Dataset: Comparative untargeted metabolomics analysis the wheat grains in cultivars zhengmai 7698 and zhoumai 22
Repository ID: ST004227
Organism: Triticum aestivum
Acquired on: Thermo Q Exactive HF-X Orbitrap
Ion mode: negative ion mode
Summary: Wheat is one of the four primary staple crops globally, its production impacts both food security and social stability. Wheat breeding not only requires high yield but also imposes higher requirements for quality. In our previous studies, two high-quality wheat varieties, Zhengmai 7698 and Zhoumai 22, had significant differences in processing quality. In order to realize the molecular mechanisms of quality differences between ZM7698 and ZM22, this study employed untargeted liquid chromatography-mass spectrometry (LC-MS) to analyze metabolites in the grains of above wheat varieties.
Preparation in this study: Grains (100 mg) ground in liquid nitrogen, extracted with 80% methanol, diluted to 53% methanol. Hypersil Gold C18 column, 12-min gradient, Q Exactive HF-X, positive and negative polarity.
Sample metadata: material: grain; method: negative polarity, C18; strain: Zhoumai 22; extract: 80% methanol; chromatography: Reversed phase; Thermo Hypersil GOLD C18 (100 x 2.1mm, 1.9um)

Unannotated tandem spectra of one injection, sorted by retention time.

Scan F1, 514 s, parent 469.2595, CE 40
mass:71.9263; ab:8 | mass:112.9848; ab:46 | mass:133.0300; ab:10 | mass:134.0378; ab:28 | mass:160.0164; ab:45 | mass:161.9193; ab:8 | mass:175.0394; ab:100 | mass:180.9744; ab:9 | mass:193.0508; ab:16 | mass:248.9623; ab:9 | mass:265.1520; ab:10 | mass:300.9665; ab:17 | mass:301.0092; ab:25 | mass:469.2598; ab:91

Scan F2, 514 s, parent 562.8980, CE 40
mass:78.9581; ab:15 | mass:86.9856; ab:15 | mass:112.9845; ab:66 | mass:139.8758; ab:9 | mass:154.9742; ab:18 | mass:159.0691; ab:8 | mass:166.8920; ab:8 | mass:222.9643; ab:29 | mass:277.2172; ab:100 | mass:290.9486; ab:43 | mass:300.9702; ab:17 | mass:301.0067; ab:18 | mass:502.2947; ab:83 | mass:503.3052; ab:15

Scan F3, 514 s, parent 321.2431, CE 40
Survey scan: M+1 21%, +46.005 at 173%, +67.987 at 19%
mass:92.9949; ab:7 | mass:126.1296; ab:5 | mass:173.8171; ab:4 | mass:177.1244; ab:4 | mass:182.0948; ab:4 | mass:217.8919; ab:6 | mass:240.9912; ab:9 | mass:241.9223; ab:5 | mass:252.9928; ab:10 | mass:300.9893; ab:8 | mass:321.2438; ab:100

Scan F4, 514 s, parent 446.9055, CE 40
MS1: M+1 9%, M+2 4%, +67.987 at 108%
mass:118.9664; ab:3 | mass:146.9602; ab:45 | mass:174.9306; ab:3 | mass:174.9553; ab:100 | mass:242.9433; ab:49 | mass:301.0027; ab:6 | mass:310.9305; ab:7 | mass:311.1753; ab:5

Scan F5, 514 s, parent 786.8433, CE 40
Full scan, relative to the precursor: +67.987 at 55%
mass:78.9587; ab:59 | mass:90.9216; ab:47 | mass:98.8522; ab:46 | mass:102.9702; ab:57 | mass:205.0775; ab:53 | mass:300.9702; ab:70 | mass:301.0059; ab:100 | mass:547.4865; ab:47 | mass:652.1000; ab:48 | mass:769.5360; ab:57

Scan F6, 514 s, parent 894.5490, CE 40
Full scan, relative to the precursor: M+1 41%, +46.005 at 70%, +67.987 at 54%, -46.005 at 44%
mass:127.8965; ab:14 | mass:159.0857; ab:18 | mass:280.0143; ab:14 | mass:300.9802; ab:100 | mass:529.1431; ab:14 | mass:632.7999; ab:14 | mass:710.0797; ab:30

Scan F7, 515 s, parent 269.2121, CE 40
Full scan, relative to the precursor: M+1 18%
mass:59.0132; ab:16 | mass:116.9960; ab:10 | mass:129.9347; ab:6 | mass:132.9795; ab:13 | mass:188.9986; ab:6 | mass:200.9987; ab:9 | mass:209.0055; ab:8 | mass:228.9894; ab:37 | mass:240.9924; ab:12 | mass:248.9994; ab:23 | mass:266.9662; ab:6 | mass:269.2121; ab:100

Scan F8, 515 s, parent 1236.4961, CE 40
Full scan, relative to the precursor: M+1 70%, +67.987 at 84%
mass:158.9740; ab:16 | mass:226.8535; ab:17 | mass:300.9801; ab:100 | mass:321.0797; ab:15 | mass:339.3965; ab:16 | mass:456.2577; ab:15 | mass:709.9059; ab:29

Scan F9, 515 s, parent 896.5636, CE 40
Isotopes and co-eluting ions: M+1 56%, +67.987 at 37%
mass:112.9857; ab:37 | mass:213.9709; ab:100 | mass:229.0912; ab:5 | mass:300.9765; ab:18 | mass:518.1696; ab:6 | mass:610.5267; ab:7 | mass:713.5618; ab:6

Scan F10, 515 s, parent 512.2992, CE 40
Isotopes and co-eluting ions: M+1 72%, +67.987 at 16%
mass:57.9782; ab:4 | mass:78.9586; ab:12 | mass:154.8562; ab:5 | mass:165.9967; ab:5 | mass:167.1815; ab:5 | mass:213.7780; ab:77 | mass:213.8028; ab:7 | mass:224.0715; ab:8 | mass:227.2014; ab:100 | mass:300.9853; ab:20 | mass:452.2790; ab:97 | mass:473.1054; ab:5

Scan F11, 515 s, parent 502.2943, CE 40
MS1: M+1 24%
mass:78.9578; ab:18 | mass:152.9964; ab:3 | mass:168.0442; ab:4 | mass:224.0724; ab:11 | mass:242.0823; ab:3 | mass:277.2174; ab:100 | mass:300.9867; ab:10 | mass:502.2940; ab:59

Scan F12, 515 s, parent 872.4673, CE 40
mass:78.9119; ab:13 | mass:112.9857; ab:24 | mass:300.9651; ab:66 | mass:301.0097; ab:100 | mass:468.4271; ab:17 | mass:712.4946; ab:27 | mass:712.6463; ab:41 | mass:790.4496; ab:16

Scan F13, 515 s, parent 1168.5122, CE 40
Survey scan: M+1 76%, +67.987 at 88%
mass:110.0556; ab:13 | mass:112.9854; ab:21 | mass:158.9789; ab:16 | mass:159.0242; ab:14 | mass:165.0811; ab:17 | mass:235.0064; ab:17 | mass:300.9795; ab:100 | mass:710.1675; ab:36 | mass:831.9129; ab:19 | mass:1056.1868; ab:20

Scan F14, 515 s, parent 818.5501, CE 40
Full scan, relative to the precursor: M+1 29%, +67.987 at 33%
mass:160.0017; ab:33 | mass:300.9738; ab:100 | mass:432.8817; ab:29 | mass:716.4218; ab:29 | mass:742.4891; ab:28 | mass:788.1804; ab:32

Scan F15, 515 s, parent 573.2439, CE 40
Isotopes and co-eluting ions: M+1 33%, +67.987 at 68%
mass:78.9588; ab:11 | mass:136.9330; ab:9 | mass:146.9612; ab:10 | mass:152.9965; ab:18 | mass:164.9270; ab:34 | mass:174.9581; ab:29 | mass:184.9220; ab:8 | mass:232.9178; ab:10 | mass:242.9468; ab:10 | mass:250.0934; ab:8 | mass:277.2178; ab:76 | mass:300.9054; ab:12 | mass:356.6662; ab:9 | mass:505.2571; ab:100

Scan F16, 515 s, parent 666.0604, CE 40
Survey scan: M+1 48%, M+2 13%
mass:74.0053; ab:3 | mass:74.0103; ab:2 | mass:99.9249; ab:3 | mass:109.9331; ab:1 | mass:164.8268; ab:1 | mass:179.0097; ab:2 | mass:184.0397; ab:16 | mass:193.0656; ab:1 | mass:221.0604; ab:2 | mass:248.0483; ab:2 | mass:249.0567; ab:2 | mass:300.9990; ab:5 | mass:359.0010; ab:3 | mass:666.0607; ab:100

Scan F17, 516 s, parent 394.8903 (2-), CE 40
mass:62.4818; ab:16 | mass:62.4849; ab:24 | mass:86.4213; ab:16 | mass:102.9477; ab:73 | mass:112.9856; ab:17 | mass:146.9378; ab:93 | mass:174.9569; ab:14 | mass:190.9276; ab:100 | mass:258.9187; ab:27 | mass:301.0016; ab:73 | mass:375.0048; ab:17 | mass:629.6512; ab:14 | mass:710.7402; ab:35 | mass:760.1415; ab:15

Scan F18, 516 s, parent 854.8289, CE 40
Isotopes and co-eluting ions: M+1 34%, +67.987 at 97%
mass:63.0662; ab:31 | mass:64.8999; ab:28 | mass:229.0045; ab:35 | mass:300.9982; ab:100 | mass:582.9213; ab:40

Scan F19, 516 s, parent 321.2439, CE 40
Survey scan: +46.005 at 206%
mass:129.1427; ab:6 | mass:146.9599; ab:7 | mass:148.1260; ab:6 | mass:159.1802; ab:7 | mass:174.9568; ab:9 | mass:204.9908; ab:6 | mass:216.9915; ab:9 | mass:240.9918; ab:13 | mass:252.9911; ab:11 | mass:254.9892; ab:9 | mass:261.0004; ab:8 | mass:272.9979; ab:6 | mass:300.9949; ab:12 | mass:321.2437; ab:100

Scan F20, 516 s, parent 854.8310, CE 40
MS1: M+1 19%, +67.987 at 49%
mass:62.4448; ab:16 | mass:213.6152; ab:100 | mass:213.6413; ab:40 | mass:216.4760; ab:9 | mass:222.0412; ab:9 | mass:300.9973; ab:40 | mass:307.5258; ab:9 | mass:351.8411; ab:9

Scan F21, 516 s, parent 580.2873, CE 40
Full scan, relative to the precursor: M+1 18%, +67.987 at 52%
mass:102.9564; ab:18 | mass:104.9536; ab:10 | mass:112.9846; ab:100 | mass:159.8692; ab:10 | mass:211.8323; ab:9 | mass:300.9926; ab:71 | mass:322.9802; ab:11

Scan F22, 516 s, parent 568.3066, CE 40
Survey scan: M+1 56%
mass:100.1297; ab:12 | mass:128.0353; ab:21 | mass:143.0464; ab:16 | mass:159.9802; ab:13 | mass:163.1229; ab:11 | mass:200.1302; ab:12 | mass:276.9398; ab:12 | mass:301.0091; ab:26 | mass:477.7216; ab:13 | mass:516.3139; ab:27 | mass:534.3237; ab:27 | mass:568.3054; ab:100

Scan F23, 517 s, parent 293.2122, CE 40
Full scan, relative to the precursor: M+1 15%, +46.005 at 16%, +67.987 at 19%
mass:89.0232; ab:84 | mass:96.9590; ab:100 | mass:112.9848; ab:7 | mass:139.1132; ab:7 | mass:157.0113; ab:53 | mass:214.9309; ab:42 | mass:214.9575; ab:26 | mass:233.0070; ab:9 | mass:252.9930; ab:18 | mass:273.0003; ab:15

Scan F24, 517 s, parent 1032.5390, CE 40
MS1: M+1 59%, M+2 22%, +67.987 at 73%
mass:112.9856; ab:14 | mass:120.9182; ab:9 | mass:214.1452; ab:49 | mass:214.1711; ab:100 | mass:300.9769; ab:31 | mass:301.0179; ab:18 | mass:387.8982; ab:9 | mass:484.7251; ab:12

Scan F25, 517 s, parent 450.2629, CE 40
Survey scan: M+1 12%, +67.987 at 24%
mass:78.9578; ab:59 | mass:96.0858; ab:5 | mass:152.9968; ab:17 | mass:171.0075; ab:13 | mass:214.1278; ab:23 | mass:214.1672; ab:30 | mass:214.2005; ab:6 | mass:237.2058; ab:6 | mass:253.2171; ab:87 | mass:285.8248; ab:5 | mass:290.7763; ab:5 | mass:300.9714; ab:8 | mass:301.0091; ab:8 | mass:450.2630; ab:100

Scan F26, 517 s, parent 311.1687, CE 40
mass:118.9653; ab:7 | mass:146.9603; ab:44 | mass:160.9759; ab:3 | mass:174.9554; ab:84 | mass:183.0115; ab:24 | mass:184.0192; ab:8 | mass:216.0095; ab:3 | mass:242.9433; ab:6 | mass:243.1961; ab:2 | mass:311.1689; ab:100

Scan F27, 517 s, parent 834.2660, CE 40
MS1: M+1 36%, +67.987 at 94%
mass:112.9855; ab:42 | mass:208.7666; ab:24 | mass:245.1448; ab:27 | mass:278.9057; ab:27 | mass:287.8788; ab:24 | mass:300.9742; ab:100 | mass:301.0168; ab:51 | mass:348.8903; ab:23 | mass:511.6048; ab:22 | mass:518.5205; ab:23 | mass:535.1996; ab:27 | mass:710.8677; ab:62

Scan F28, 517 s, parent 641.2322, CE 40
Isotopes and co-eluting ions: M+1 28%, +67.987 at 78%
mass:78.9584; ab:24 | mass:186.9980; ab:19 | mass:277.2203; ab:26 | mass:300.9926; ab:100 | mass:505.2649; ab:58

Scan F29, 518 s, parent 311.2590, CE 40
mass:118.9650; ab:8 | mass:146.9603; ab:53 | mass:174.9554; ab:100 | mass:183.0115; ab:27 | mass:184.0193; ab:11 | mass:216.0097; ab:3 | mass:242.9432; ab:8 | mass:243.1978; ab:2 | mass:300.9997; ab:2 | mass:311.2567; ab:17

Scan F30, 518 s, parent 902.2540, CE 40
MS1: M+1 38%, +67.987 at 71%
mass:70.0280; ab:10 | mass:256.2643; ab:13 | mass:300.9822; ab:100 | mass:385.3182; ab:11 | mass:502.9680; ab:11 | mass:526.0415; ab:13 | mass:710.6889; ab:22 | mass:895.0845; ab:12

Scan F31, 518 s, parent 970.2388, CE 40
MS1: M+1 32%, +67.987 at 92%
mass:69.0934; ab:9 | mass:300.9552; ab:16 | mass:300.9944; ab:100 | mass:711.0226; ab:38

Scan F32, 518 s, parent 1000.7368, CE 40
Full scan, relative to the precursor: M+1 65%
mass:78.9585; ab:16 | mass:215.0517; ab:66 | mass:215.0784; ab:72 | mass:246.9551; ab:11 | mass:279.2329; ab:100 | mass:300.9883; ab:37 | mass:710.1203; ab:14 | mass:1000.7393; ab:59

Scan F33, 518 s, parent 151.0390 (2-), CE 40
mass:59.0130; ab:9 | mass:62.6034; ab:6 | mass:62.6072; ab:6 | mass:71.0131; ab:10 | mass:89.0231; ab:16 | mass:101.0241; ab:13 | mass:107.0495; ab:7 | mass:122.9530; ab:13 | mass:130.9947; ab:6 | mass:136.0155; ab:70 | mass:136.9326; ab:12 | mass:151.0390; ab:100 | mass:300.9633; ab:8 | mass:301.0068; ab:23

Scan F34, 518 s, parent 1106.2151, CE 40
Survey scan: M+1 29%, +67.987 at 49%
mass:100.1274; ab:24 | mass:127.9345; ab:27 | mass:145.8414; ab:24 | mass:300.9584; ab:48 | mass:301.0137; ab:100 | mass:398.9930; ab:24 | mass:429.1175; ab:24 | mass:526.0986; ab:24 | mass:648.0045; ab:25 | mass:711.0677; ab:27 | mass:811.4066; ab:26 | mass:920.4515; ab:31

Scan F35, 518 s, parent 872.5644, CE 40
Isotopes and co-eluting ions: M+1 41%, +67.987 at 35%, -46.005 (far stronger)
mass:62.8936; ab:26 | mass:84.0813; ab:31 | mass:300.9687; ab:80 | mass:301.0102; ab:100 | mass:661.7579; ab:31 | mass:709.8174; ab:53 | mass:724.2558; ab:31

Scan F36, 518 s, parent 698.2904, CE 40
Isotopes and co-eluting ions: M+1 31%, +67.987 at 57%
mass:59.0766; ab:11 | mass:112.9843; ab:100 | mass:167.8737; ab:10 | mass:180.9726; ab:13 | mass:300.9958; ab:85 | mass:413.0226; ab:13 | mass:442.2169; ab:13 | mass:546.3034; ab:17 | mass:597.5203; ab:11

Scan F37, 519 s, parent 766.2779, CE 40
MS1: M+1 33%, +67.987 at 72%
mass:72.0585; ab:3 | mass:78.9582; ab:6 | mass:112.9846; ab:20 | mass:233.1922; ab:4 | mass:279.2329; ab:100 | mass:300.9663; ab:8 | mass:301.0079; ab:19 | mass:395.9590; ab:5 | mass:709.7490; ab:10 | mass:726.9981; ab:5

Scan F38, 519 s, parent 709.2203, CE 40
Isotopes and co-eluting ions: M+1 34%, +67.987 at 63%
mass:66.0094; ab:10 | mass:213.9369; ab:9 | mass:272.9747; ab:12 | mass:277.2209; ab:10 | mass:279.2369; ab:23 | mass:300.9992; ab:100 | mass:506.9528; ab:11

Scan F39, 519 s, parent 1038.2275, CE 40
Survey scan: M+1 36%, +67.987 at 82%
mass:300.9911; ab:100 | mass:396.2512; ab:13 | mass:405.7267; ab:13 | mass:467.3135; ab:19 | mass:498.8282; ab:19 | mass:710.3636; ab:32 | mass:955.8228; ab:15

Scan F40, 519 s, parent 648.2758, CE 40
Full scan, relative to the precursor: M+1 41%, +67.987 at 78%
mass:63.0000; ab:24 | mass:300.9696; ab:93 | mass:301.0139; ab:100 | mass:302.9799; ab:31 | mass:534.3677; ab:31

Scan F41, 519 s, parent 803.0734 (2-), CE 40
mass:168.0418; ab:4 | mass:255.2335; ab:43 | mass:256.2366; ab:4 | mass:277.2168; ab:8 | mass:279.2330; ab:86 | mass:280.2382; ab:7 | mass:300.9768; ab:18 | mass:301.0186; ab:5 | mass:332.8968; ab:4 | mass:709.7780; ab:9 | mass:742.5386; ab:100 | mass:743.5367; ab:17 | mass:756.0752; ab:7 | mass:803.0723; ab:77

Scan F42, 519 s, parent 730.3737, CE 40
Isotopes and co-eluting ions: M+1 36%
mass:58.0585; ab:25 | mass:214.9764; ab:28 | mass:300.9814; ab:100 | mass:408.4699; ab:26

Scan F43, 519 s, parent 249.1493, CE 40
mass:112.9845; ab:100 | mass:180.9722; ab:4 | mass:205.1592; ab:15 | mass:249.1494; ab:34

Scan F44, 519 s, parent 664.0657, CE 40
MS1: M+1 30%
mass:69.0287; ab:4 | mass:71.9868; ab:4 | mass:97.9311; ab:4 | mass:184.0401; ab:29 | mass:221.0631; ab:4 | mass:300.9877; ab:19 | mass:311.3317; ab:4 | mass:664.0653; ab:100

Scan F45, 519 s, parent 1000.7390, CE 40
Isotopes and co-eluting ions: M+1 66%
mass:76.9839; ab:11 | mass:78.9584; ab:19 | mass:149.9411; ab:15 | mass:279.2336; ab:100 | mass:300.9731; ab:40 | mass:301.0128; ab:22 | mass:818.7103; ab:16 | mass:949.5880; ab:16 | mass:1000.7386; ab:77

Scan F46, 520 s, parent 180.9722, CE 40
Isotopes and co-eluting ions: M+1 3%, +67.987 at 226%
mass:59.0126; ab:2 | mass:71.0126; ab:3 | mass:89.0232; ab:3 | mass:101.0233; ab:3 | mass:112.9845; ab:100 | mass:166.0263; ab:2

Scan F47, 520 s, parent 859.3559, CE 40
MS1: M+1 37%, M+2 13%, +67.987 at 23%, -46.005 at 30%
mass:112.9857; ab:100 | mass:113.9283; ab:26 | mass:247.8094; ab:26 | mass:300.9966; ab:90 | mass:416.0133; ab:23 | mass:537.9103; ab:28 | mass:629.2646; ab:30

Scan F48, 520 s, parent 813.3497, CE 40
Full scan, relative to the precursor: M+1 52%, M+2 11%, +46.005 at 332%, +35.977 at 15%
mass:225.9249; ab:8 | mass:279.2376; ab:24 | mass:290.3019; ab:8 | mass:300.9880; ab:100 | mass:397.1369; ab:13 | mass:713.0309; ab:14 | mass:713.1672; ab:19

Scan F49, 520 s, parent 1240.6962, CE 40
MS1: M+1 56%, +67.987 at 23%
mass:215.2227; ab:100 | mass:277.2164; ab:36 | mass:300.9789; ab:27 | mass:301.0120; ab:9 | mass:502.2924; ab:49 | mass:893.5147; ab:9

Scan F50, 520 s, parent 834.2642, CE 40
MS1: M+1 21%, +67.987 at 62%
mass:279.2368; ab:30 | mass:300.9867; ab:100 | mass:301.0417; ab:22 | mass:332.3388; ab:26 | mass:562.5667; ab:29

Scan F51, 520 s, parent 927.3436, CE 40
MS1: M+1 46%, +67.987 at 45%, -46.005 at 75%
mass:215.2216; ab:100 | mass:215.2474; ab:10 | mass:300.9915; ab:30 | mass:771.9960; ab:10

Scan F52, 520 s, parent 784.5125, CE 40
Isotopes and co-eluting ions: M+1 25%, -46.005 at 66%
mass:78.9584; ab:24 | mass:281.2514; ab:35 | mass:301.0058; ab:100 | mass:375.6671; ab:18 | mass:709.9673; ab:44

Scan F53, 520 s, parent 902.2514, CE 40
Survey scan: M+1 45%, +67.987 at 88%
mass:196.0017; ab:24 | mass:269.0869; ab:23 | mass:286.1195; ab:27 | mass:300.9689; ab:80 | mass:301.0122; ab:100 | mass:430.7829; ab:30 | mass:438.3020; ab:23 | mass:487.2016; ab:29 | mass:709.8489; ab:51

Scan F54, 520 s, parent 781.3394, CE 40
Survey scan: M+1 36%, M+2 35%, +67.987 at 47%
mass:170.1330; ab:23 | mass:300.9775; ab:100 | mass:331.0129; ab:20 | mass:351.7417; ab:23 | mass:399.2324; ab:23 | mass:710.1640; ab:46

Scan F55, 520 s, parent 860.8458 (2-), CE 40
mass:150.9570; ab:21 | mass:180.9716; ab:23 | mass:235.2171; ab:20 | mass:241.0105; ab:47 | mass:256.5055; ab:19 | mass:279.2319; ab:53 | mass:280.2367; ab:41 | mass:281.2488; ab:49 | mass:300.9628; ab:39 | mass:301.0056; ab:100 | mass:364.5570; ab:19 | mass:709.9138; ab:27 | mass:729.6021; ab:19 | mass:1473.3423; ab:24

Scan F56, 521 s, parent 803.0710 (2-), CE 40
mass:221.6449; ab:8 | mass:221.6654; ab:5 | mass:255.2330; ab:38 | mass:278.2192; ab:5 | mass:279.2333; ab:78 | mass:280.2349; ab:5 | mass:300.9594; ab:6 | mass:301.0131; ab:7 | mass:459.9151; ab:4 | mass:608.3519; ab:4 | mass:742.5394; ab:90 | mass:743.5447; ab:11 | mass:756.0669; ab:6 | mass:803.0722; ab:100

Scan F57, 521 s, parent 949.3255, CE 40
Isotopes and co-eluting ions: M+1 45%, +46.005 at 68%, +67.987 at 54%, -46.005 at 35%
mass:79.0679; ab:8 | mass:91.9866; ab:7 | mass:206.1968; ab:8 | mass:300.9957; ab:100 | mass:366.2765; ab:7 | mass:401.7911; ab:7 | mass:446.4029; ab:8 | mass:493.4494; ab:7 | mass:715.7068; ab:30

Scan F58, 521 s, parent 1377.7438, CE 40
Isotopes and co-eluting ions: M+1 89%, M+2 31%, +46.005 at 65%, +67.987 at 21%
mass:115.9430; ab:8 | mass:215.2245; ab:100 | mass:243.0483; ab:9 | mass:301.0010; ab:18 | mass:328.7471; ab:10 | mass:329.0866; ab:9 | mass:394.4098; ab:9 | mass:397.1344; ab:23 | mass:437.1294; ab:46 | mass:699.3536; ab:20 | mass:764.6362; ab:10

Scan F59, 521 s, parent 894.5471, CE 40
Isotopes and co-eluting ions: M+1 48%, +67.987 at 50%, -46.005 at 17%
mass:112.9850; ab:41 | mass:217.8037; ab:31 | mass:283.0516; ab:39 | mass:300.9677; ab:100 | mass:301.0190; ab:59 | mass:315.2353; ab:36 | mass:343.1951; ab:36 | mass:435.0928; ab:36 | mass:438.0144; ab:37 | mass:675.3622; ab:38

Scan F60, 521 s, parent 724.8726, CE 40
mass:59.0129; ab:58 | mass:68.9782; ab:26 | mass:279.2362; ab:100 | mass:280.2401; ab:76 | mass:300.9933; ab:92 | mass:397.1405; ab:86 | mass:398.1430; ab:69 | mass:441.0559; ab:27 | mass:643.6368; ab:27
